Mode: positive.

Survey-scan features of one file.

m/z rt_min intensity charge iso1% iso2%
158.001 7.07 2.4e1 - - -
184.982 7.07 1.2e1 - - -
154.995 7.08 2.0e1 - - -
111.983 7.09 2.0e1 - - -
102.031 7.09 5.1e0 - - -
147.965 7.09 6.1e0 - - -
141.963 7.12 3.6e1 - - -
895.176 7.13 4.1e0 - - -
159.121 7.14 3.6e1 - - -
374.293 7.14 2.9e1 - - -
171.994 7.14 1.5e1 - - -
695.392 7.14 1.4e1 - - -
102.014 7.14 1.2e1 - - -
1092.514 7.14 1.2e1 - - -
171.106 7.14 9.1e0 - - -
505.353 7.15 2.0e1 - - -
268.075 7.15 7.1e0 - - -
674.341 7.15 6.1e0 - - -
112.019 7.15 2.7e1 - - -
163.038 7.15 1.8e1 - - -
594.306 7.15 1.1e1 - - -
361.286 7.15 1.0e1 - - -
139.989 7.16 1.5e1 - - -
497.143 7.18 4.2e1 - - -
135.110 7.18 7.5e0 - - -
277.072 7.19 5.1e0 - - -
384.149 7.20 1.1e1 - - -
140.961 7.20 5.1e0 - - -
169.977 7.22 2.0e1 - - -
111.519 7.22 1.3e1 - - -
171.996 7.25 1.9e1 - - -
130.005 7.25 6.5e0 - - -
140.961 7.26 5.1e0 - - -
528.171 7.26 2.9e1 - - -
112.962 7.27 1.4e1 - - -
143.958 7.27 1.3e1 - - -
149.022 7.27 4.1e0 - - -
159.965 7.28 1.9e1 - - -
102.022 7.28 5.1e0 - - -
155.974 7.28 3.0e0 - - -
